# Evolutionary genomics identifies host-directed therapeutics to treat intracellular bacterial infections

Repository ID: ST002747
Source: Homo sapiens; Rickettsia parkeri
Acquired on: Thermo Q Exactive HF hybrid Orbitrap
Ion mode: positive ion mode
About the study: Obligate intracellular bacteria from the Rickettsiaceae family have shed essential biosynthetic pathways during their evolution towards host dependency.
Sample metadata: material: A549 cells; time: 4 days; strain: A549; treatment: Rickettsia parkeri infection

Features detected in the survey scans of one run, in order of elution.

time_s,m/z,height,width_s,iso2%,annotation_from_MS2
116,508.377,1.3e7,4,5,
120,530.348,2.3e7,3,7,C31H48NO6+
130,529.357,1.9e7,4,4,
138,524.371,5.7e7,3,5,LPC 18:0; C26H54NO7P [M+H]+
142,482.324,2.2e7,4,4,
156,508.377,1.4e7,4,5,
157,408.293,2.8e7,3,4,C24H42NO2S+
161,510.392,1.2e7,3,5,
162,466.329,1.4e7,4,4,
178,431.384,2.3e7,3,4,
178,408.309,1.1e7,3,4,
185,431.384,1.9e7,2,4,
203,370.368,1.3e7,3,3,C23H48NO2+
203,494.361,1.2e7,3,5,
211,391.284,1.6e8,2,4,
211,478.389,5.4e7,3,5,
211,492.405,5.2e7,3,6,
211,436.342,4.7e7,3,5,C26H46NO4+
211,803.543,2.0e7,2,16,
211,464.373,1.1e7,3,4,C28H50NO4+
211,413.266,9.0e7,3,3,
224,884.544,3.6e7,3,17,
228,673.528,1.6e7,3,10,SM 32:2;O2; C37H73N2O6P [M+H]+
233,398.399,1.4e7,3,4,C25H52NO2+
238,676.491,1.9e7,7,9,PC 28:1; C36H70NO8P [M+H]+
243,776.580,3.5e7,3,14,
244,676.491,1.6e7,4,10,PC 28:1; C36H70NO8P [M+H]+
247,702.507,6.1e7,15,10,PC 30:2; C38H72NO8P [M+H]+
250,608.465,2.0e7,3,6,LPC 24:0; C32H66NO7P [M+H]+
251,634.480,3.9e7,4,9,C34H68NO7P [M+H]+
251,838.559,6.4e7,4,16,
252,728.522,1.1e8,12,12,PC 32:3; C40H74NO8P [M+H]+
253,1153.720,1.1e7,4,24,
254,750.564,1.8e7,3,10,
254,690.506,1.2e7,6,10,PC 29:1; C37H72NO8P [M+H]+
255,675.543,6.3e8,4,9,SM 32:1;O2; C37H75N2O6P [M+H]+
255,697.525,1.5e7,4,12,
259,804.611,3.2e7,4,14,
259,776.580,2.1e7,3,-,
259,764.544,1.1e7,7,17,
259,778.538,2.7e7,8,-,PC 36:6; C44H76NO8P [M+H]+
259,700.489,1.2e7,5,-,C36H72NNaO8P+
260,678.507,6.7e8,4,10,
260,1356.006,3.3e7,3,35,
260,1379.059,2.4e7,3,38,
261,701.559,5.9e8,4,11,SM 34:2;O2; C39H77N2O6P [M+H]+
264,804.553,5.1e7,8,16,PC 38:7; C46H78NO8P [M+H]+
264,716.522,2.1e7,10,13,C39H75NO8P+
264,790.559,1.7e7,5,13,
264,726.504,1.7e7,5,-,C38H74NNaO8P+
265,704.522,1.6e9,9,11,C38H74NO8P [M+H]+
265,1408.036,1.0e8,4,38,
267,876.559,3.7e7,4,18,
267,852.559,3.4e7,5,23,PI 34:2; C43H79O13P [M+NH4]+
267,575.503,1.3e7,5,-,
267,677.559,4.5e7,3,11,SM 32:0;O2; C37H77N2O6P [M+H]+
267,742.537,1.2e7,6,13,C41H77NO8P+
268,754.538,1.6e8,4,13,
268,1458.052,1.2e7,7,-,
270,1434.052,9.9e7,5,42,
270,902.575,6.6e7,5,18,PI 38:5; C47H81O13P [M+NH4]+
270,625.519,1.3e7,5,15,
271,840.574,1.2e7,4,18,
272,734.496,5.6e7,4,10,PS 32:1; C38H72NO10P [M+H]+
272,692.522,1.7e7,3,-,PC 29:0; C37H74NO8P [M+H]+
272,301.789,1.1e7,3,-,
272,689.559,2.4e8,3,10,
272,781.557,7.2e7,12,-,
272,830.569,1.3e7,5,-,
273,1510.084,1.7e7,10,-,
274,1460.068,1.7e8,4,45,
275,730.538,2.5e9,9,12,
275,810.528,1.2e7,6,11,PS 38:5; C44H76NO10P [M+H]+
276,760.512,4.5e7,12,-,PS 34:2; C40H74NO10P [M+H]+
276,301.793,1.3e7,4,-,
278,780.553,1.4e8,12,-,PC 36:5; C44H78NO8P [M+H]+
278,692.522,6.9e7,3,9,PC 29:0; C37H74NO8P [M+H]+
279,1486.084,6.1e7,7,45,
280,664.527,3.2e7,4,12,PC O-28:0; C36H74NO7P [M+H]+
280,704.576,1.4e7,4,-,
281,1448.070,1.3e7,4,44,
282,738.507,5.4e7,4,11,
283,808.575,1.9e7,6,-,
284,756.554,8.3e8,12,13,PC 34:3; C42H78NO8P [M+H]+
284,688.491,4.2e7,4,8,
284,1512.099,2.3e7,12,50,
285,768.553,1.9e7,5,17,
286,688.528,2.4e7,5,-,
286,690.543,8.6e7,9,9,PC O-30:1; C38H76NO7P [M+H]+
286,792.575,3.9e7,6,-,
286,904.591,2.5e7,6,-,
286,786.528,1.3e7,12,-,PS 36:3; C42H76NO10P [M+H]+
287,744.554,1.6e8,5,13,C41H79NO8P+
287,339.289,1.7e7,6,-,C21H39O3+
287,740.559,1.2e7,5,23,PC O-34:4; C42H78NO7P [M+H]+
288,718.538,2.7e8,4,12,
288,636.496,2.4e7,4,9,
288,1474.085,1.5e7,4,43,
288,1500.101,1.1e7,5,43,
288,714.507,2.2e7,4,-,
288,794.571,1.3e7,5,13,
290,878.576,4.5e7,6,15,PI 36:3; C45H81O13P [M+NH4]+
290,1460.125,2.6e7,6,18,
290,1433.105,1.2e7,4,57,
291,703.575,3.1e9,5,11,
291,601.520,1.3e7,5,-,
292,1406.142,1.3e8,4,43,
292,1459.121,3.0e7,6,-,
292,1447.119,1.2e7,5,43,
292,1485.136,1.2e7,6,44,
292,704.635,1.1e7,4,-,
293,1509.137,1.1e7,3,56,
293,688.528,1.1e7,4,-,PC O-30:2; C38H74NO7P [M+H]+
294,1409.104,4.3e7,3,46,
294,806.569,1.8e8,4,-,PC 38:6; C46H80NO8P [M+H]+
294,905.594,4.9e7,3,-,
294,764.559,2.3e7,4,-,C44H78NO7P [M+H]+
294,764.522,1.9e7,5,16,
294,627.535,1.6e7,3,15,
295,1512.099,2.2e7,3,-,
295,709.547,5.2e7,5,-,
295,1462.083,4.1e7,3,-,
295,854.576,1.6e7,4,13,PI 34:1; C43H81O13P [M+NH4]+
295,836.544,1.5e7,3,26,PS 40:6; C46H78NO10P [M+H]+
295,706.480,1.4e7,4,-,
296,1412.068,2.8e8,3,39,
296,1488.100,4.6e7,3,51,
296,1538.115,2.0e7,3,52,
296,1422.090,1.7e7,4,45,
297,706.538,2.7e9,5,10,
297,1450.086,1.5e7,3,39,
297,716.558,1.2e8,6,10,PC O-32:2; C40H78NO7P [M+H]+
297,1438.084,1.1e8,3,42,
297,738.646,3.9e7,4,-,
297,790.574,2.6e7,3,-,PC O-38:7; C46H80NO7P [M+H]+
297,714.543,2.2e7,5,-,
298,782.569,4.2e8,3,14,
298,832.585,1.9e8,3,15,PC 40:7; C48H82NO8P [M+H]+
298,690.543,8.6e7,3,12,PC O-30:1; C38H76NO7P [M+H]+
298,729.591,7.1e7,2,10,SM 36:2;O2; C41H81N2O6P [M+H]+
298,808.582,5.5e7,6,16,
298,770.569,5.4e7,4,14,C43H81NO8P+
298,742.574,4.5e7,3,-,PC O-34:3; C42H80NO7P [M+H]+
298,678.544,3.8e7,3,10,PC O-29:0; C37H76NO7P [M+H]+
298,301.791,1.2e7,3,-,
298,792.588,2.0e7,3,-,
298,740.559,1.4e7,3,-,PC O-34:4; C42H78NO7P [M+H]+
298,766.575,6.7e7,4,15,PC O-36:5; C44H80NO7P [M+H]+
299,732.554,3.8e9,7,12,
299,736.567,1.3e7,6,-,
299,732.918,1.1e7,12,-,
300,1464.100,6.1e8,3,45,
300,735.563,8.2e7,6,-,
300,1498.123,1.1e7,4,59,
301,732.492,2.0e7,6,-,
301,732.477,2.6e7,11,-,
301,887.563,1.5e7,6,20,
301,904.591,9.2e7,6,18,
302,1494.069,1.7e7,3,52,
302,762.528,1.0e8,4,-,PS 34:1; C40H76NO10P [M+H]+
302,880.590,2.2e7,8,-,PI 36:2; C45H83O13P [M+NH4]+
303,1514.115,4.6e7,5,-,
303,793.592,1.1e7,5,-,
304,782.569,4.2e8,4,13,
304,764.528,1.7e7,5,-,
304,577.519,1.2e7,5,-,
304,1540.131,3.5e7,4,-,
304,705.591,1.5e8,4,11,SM 34:0;O2; C39H81N2O6P [M+H]+
304,301.792,1.8e7,8,-,
305,1490.115,2.0e8,8,46,
305,812.543,2.9e7,4,17,
305,766.558,1.8e7,4,-,C40H81NO10P+
306,722.512,3.7e7,5,-,
308,808.585,1.5e8,7,-,
309,700.572,1.9e7,4,11,HexCer 34:1;O2; C40H77NO8 [M+H]+
309,301.796,1.6e7,3,-,
309,1520.081,1.2e7,8,77,
309,790.575,2.8e7,4,-,
310,704.558,2.1e7,4,-,PC O-31:1; C39H78NO7P [M+H]+
310,790.540,1.8e7,6,-,
310,748.528,1.5e7,5,-,
310,1566.147,1.3e7,5,-,
310,740.559,3.0e7,4,-,
310,758.569,2.9e9,5,12,
310,1516.131,1.9e8,5,51,
312,816.590,2.2e7,5,-,PC O-40:8; C48H82NO7P [M+H]+
312,690.507,9.0e7,4,11,
312,788.543,6.9e7,7,-,PS 36:2; C42H78NO10P [M+H]+
312,1448.096,1.9e7,3,44,
312,717.591,1.5e7,5,19,SM 35:1;O2; C40H81N2O6P [M+H]+
312,1542.147,6.1e7,6,50,
312,770.569,2.9e7,4,-,C43H81NO8P+
312,1498.085,1.7e7,4,-,
313,690.543,1.4e8,4,-,PC O-30:1; C38H76NO7P [M+H]+
313,730.574,1.3e7,5,-,C41H81NO7P+
314,1474.102,1.4e7,7,-,
315,784.585,1.1e9,8,13,
315,740.523,1.6e8,4,13,C41H75NO8P+
315,720.554,1.3e8,4,12,PC 31:0; C39H78NO8P [M+H]+
315,1568.162,2.5e7,4,49,
315,1524.105,1.5e7,6,-,
315,1501.115,1.3e7,2,-,
315,792.590,2.1e8,4,15,PC O-38:6; C46H82NO7P [M+H]+
315,716.523,1.6e8,10,13,C39H75NO8P+
315,834.601,5.6e7,11,-,PC 40:6; C48H84NO8P [M+H]+
315,796.584,2.8e7,5,15,C45H83NO8P+
315,930.607,1.4e7,3,-,PI 40:5; C49H85O13P [M+NH4]+
316,743.578,7.2e7,15,-,
316,1500.130,1.8e7,4,-,
317,603.535,1.2e7,5,-,
317,1551.149,1.1e7,9,-,
317,692.559,5.2e8,4,10,
317,818.606,8.2e7,5,17,PC O-40:7; C48H84NO7P [M+H]+
317,906.607,6.6e7,5,17,PI 38:3; C47H85O13P [M+NH4]+
317,880.591,3.3e7,4,19,PI 36:2; C45H83O13P [M+NH4]+
317,1450.123,1.7e7,4,44,
317,629.550,1.4e7,6,14,
318,753.614,1.9e8,4,12,
318,766.538,2.3e8,5,12,C43H77NO8P+
318,752.607,1.3e7,4,-,
318,1550.146,1.1e7,10,-,
318,889.580,1.1e7,5,-,
319,766.575,2.4e8,4,-,C44H81NO7P+
319,746.570,4.6e8,5,12,
320,1504.144,1.6e7,8,-,
320,1530.153,1.4e7,7,-,
321,748.528,2.7e8,4,13,
321,860.616,2.2e7,6,20,
321,1476.137,2.2e7,8,-,
321,301.794,1.3e7,16,-,
321,776.545,1.3e7,7,11,PS 35:1; C41H78NO10P [M+H]+
322,792.590,1.3e8,5,-,PC O-38:6; C46H82NO7P [M+H]+
323,716.559,4.7e8,5,-,PC O-32:2; C40H78NO7P [M+H]+
323,698.512,7.4e7,4,14,
323,814.559,2.6e7,6,18,
323,1436.140,3.5e7,4,36,C80H161N2O14P2+
323,1502.151,3.3e7,4,-,
323,772.585,2.1e8,8,14,C43H83NO8P+
323,1434.127,2.8e7,4,-,
323,1490.158,1.1e7,10,-,
324,774.543,5.2e7,4,-,C45H77NO7P+
324,1484.141,1.2e7,3,-,
325,810.601,2.0e8,16,-,PC 38:4; C46H84NO8P [M+H]+
325,742.538,4.2e7,10,11,C41H77NO8P+
325,1486.157,2.9e7,5,46,
325,1552.168,1.4e7,4,62,
326,768.590,7.0e8,5,14,PC O-36:4; C44H82NO7P [M+H]+
327,742.575,1.5e8,16,-,PC O-34:3; C42H80NO7P [M+H]+
327,932.622,1.2e7,9,-,PI 40:4; C49H87O13P [M+NH4]+
327,906.607,2.8e8,6,17,PI 38:3; C47H85O13P [M+NH4]+
327,629.550,5.9e7,6,11,
327,889.580,5.6e7,5,14,
328,794.606,3.9e8,5,14,PC O-38:5; C46H84NO7P [M+H]+
329,718.575,2.0e9,5,11,
329,1512.173,2.5e7,5,52,
329,1436.141,8.5e7,4,43,C80H161N2O14P2+
330,1462.158,3.5e7,5,37,
330,1502.152,2.9e7,4,-,
330,706.574,2.0e7,5,9,PC O-31:0; C39H80NO7P [M+H]+
330,820.621,1.7e7,5,9,PC O-40:6; C48H86NO7P [M+H]+
331,731.606,1.0e8,5,12,SM 36:1;O2; C41H83N2O6P [M+H]+
331,674.512,5.1e7,4,11,
331,834.601,4.4e7,5,-,PC 40:6; C48H84NO8P [M+H]+
331,1442.095,3.0e7,3,45,
331,798.600,2.3e7,9,14,C45H85NO8P+
331,1528.168,1.8e7,6,-,
331,1508.104,1.6e7,3,-,
331,301.792,1.4e7,2,-,
332,744.590,5.7e8,10,12,
332,1452.138,2.4e7,3,42,
332,724.528,6.9e8,5,12,
332,1448.048,4.8e7,3,48,
332,1518.147,1.9e7,3,-,
332,704.559,1.3e7,4,-,PC O-31:1; C39H78NO7P [M+H]+
333,1478.152,3.9e7,4,43,
333,1458.090,7.1e7,3,43,
334,734.570,1.9e9,5,11,
334,1468.130,9.3e7,3,44,
334,836.616,2.9e7,7,17,
334,812.607,3.0e7,16,-,
334,882.607,1.3e7,5,18,PI 36:1; C45H85O13P [M+NH4]+
334,754.539,1.1e7,4,28,
334,1544.162,1.7e7,4,-,
334,756.590,1.6e7,4,-,C43H83NO7P+
335,750.543,1.3e8,4,13,
335,770.605,7.8e7,5,12,
335,1484.105,4.1e7,3,49,
335,1504.169,2.1e7,4,45,
335,1494.147,1.3e8,3,47,
336,730.575,1.5e7,4,-,C41H81NO7P+
336,1510.121,2.8e7,3,59,
336,706.574,1.2e7,4,-,PC O-31:0; C39H80NO7P [M+H]+
337,760.585,4.0e9,7,13,PC 34:1; C42H82NO8P [M+H]+
338,760.206,1.1e7,6,-,
338,1520.163,3.8e8,5,48,
339,1550.133,2.8e7,4,-,
339,301.797,1.1e7,3,-,
340,790.559,1.0e8,12,-,
340,1552.142,1.6e7,5,-,
341,1546.178,1.7e8,5,50,
341,791.562,4.6e7,13,-,
342,301.791,1.9e7,10,-,
342,700.528,3.0e7,5,-,
343,810.600,1.2e8,5,-,PC 38:4; C46H84NO8P [M+H]+
343,712.527,1.2e7,4,-,
343,792.556,3.2e7,5,-,
343,733.593,1.8e7,5,-,
343,1572.194,1.5e8,5,54,
344,786.601,3.0e9,7,14,PC 36:2; C44H84NO8P [M+H]+
344,742.538,4.2e7,5,12,C41H77NO8P+
344,836.616,3.9e7,7,-,
344,793.557,1.7e7,4,-,
344,1531.189,1.3e7,8,-,
344,1528.131,1.2e7,5,-,
345,744.590,7.9e7,5,14,
345,521.512,1.3e7,5,-,
345,538.520,6.2e7,4,7,Cer 34:1;O2; C34H67NO3 [M+H]+
345,1530.186,1.5e7,8,-,
346,520.509,3.0e7,5,-,Cer 34:1;O2; C34H67NO3 [M+H-H2O]+
346,1556.199,1.6e7,8,49,
346,1536.133,1.3e7,5,76,
347,862.632,1.2e7,8,20,PC 42:6; C50H88NO8P [M+H]+
347,692.522,1.7e7,5,12,PE 32:0; C37H74NO8P [M+H]+
347,750.544,1.1e8,5,-,
347,748.585,7.1e7,5,15,PC 33:0; C41H82NO8P [M+H]+
347,818.607,2.8e7,4,-,C48H84NO7P [M+H]+
347,908.622,2.2e7,6,-,PI 38:2; C47H87O13P [M+NH4]+
348,768.591,1.5e8,4,-,PC O-36:4; C44H82NO7P [M+H]+
348,1554.170,1.5e7,6,-,
349,758.606,2.8e7,9,-,C43H85NO7P+
349,812.616,5.2e8,6,15,PC 38:3; C46H86NO8P [M+H]+
349,726.543,6.9e7,5,11,
349,732.590,4.2e7,5,-,PC O-33:1; C41H82NO7P [M+H]+
349,816.575,2.4e7,8,-,PS 38:2; C44H82NO10P [M+H]+
350,718.539,4.5e8,5,12,
350,794.606,9.2e7,6,-,PC O-38:5; C46H84NO7P [M+H]+
350,1504.138,3.2e7,4,40,
350,776.560,2.1e7,8,-,C45H79NO7P+
350,577.519,1.7e7,4,-,C37H69O4+
350,1436.064,2.4e7,3,50,
351,1530.164,1.6e7,7,-,
351,774.601,1.5e8,13,13,
351,738.544,1.8e7,5,-,
351,798.597,1.4e7,4,-,
352,718.575,4.0e8,5,-,
352,1486.085,3.7e7,4,51,
352,1554.148,1.8e7,5,62,
353,820.621,4.7e7,5,-,PC O-40:6; C48H86NO7P [M+H]+
353,627.535,1.3e7,5,13,
354,768.554,7.9e8,5,13,
354,1536.101,6.1e7,4,50,
354,1539.148,1.4e7,4,-,
354,770.606,4.0e8,9,-,
354,1512.104,4.1e7,4,42,
355,744.555,2.8e8,6,12,C41H79NO8P+
355,822.636,2.7e7,6,-,PC O-40:5; C48H88NO7P [M+H]+
355,794.569,1.8e7,6,-,
355,934.638,1.4e7,5,26,PI 40:3; C49H89O13P [M+NH4]+
356,744.590,7.9e8,5,-,
356,796.621,1.8e8,7,15,
356,1488.147,2.5e7,3,-,
357,1464.174,4.4e7,4,-,
357,836.617,1.7e7,5,-,
357,537.536,1.5e7,6,12,
357,1533.204,1.1e7,7,-,
358,720.590,1.3e9,5,11,
358,794.606,1.2e8,5,-,C46H85NO7P+
358,1440.175,3.9e7,3,43,
358,1490.190,3.6e7,4,-,
358,1514.183,1.4e7,5,-,
358,1540.205,1.2e7,6,-,
359,1466.189,6.0e7,5,40,
359,1532.199,1.2e7,9,-,
360,776.558,6.5e7,5,-,C45H79NO7P+
360,1516.204,2.3e7,10,-,
360,1558.213,1.3e7,7,-,
361,800.616,7.4e7,10,-,C45H87NO8P+
361,726.544,2.5e8,5,13,
361,1472.143,3.8e7,5,52,
361,1409.054,1.2e7,5,43,
362,746.606,2.5e9,7,12,
362,663.454,9.2e7,5,12,
362,680.481,8.0e7,5,13,
362,764.574,5.1e7,5,16,
362,750.559,4.8e7,5,-,
362,1559.219,1.1e7,6,-,
362,1492.205,1.3e8,5,52,
363,1498.158,2.0e7,5,46,
363,301.789,1.3e7,3,-,
364,756.554,1.3e7,5,-,
364,1518.220,6.0e7,6,47,
365,784.621,2.4e7,6,-,C45H87NO7P+
365,1542.221,1.9e7,5,-,
365,732.591,1.3e7,5,-,PC O-33:1; C41H82NO7P [M+H]+
366,796.621,2.3e8,6,-,
366,1544.234,3.5e7,5,40,
366,1568.236,1.5e7,4,55,
367,822.637,6.0e7,5,15,PC O-40:5; C48H88NO7P [M+H]+
367,772.621,1.0e9,7,13,
367,826.632,1.8e7,7,-,
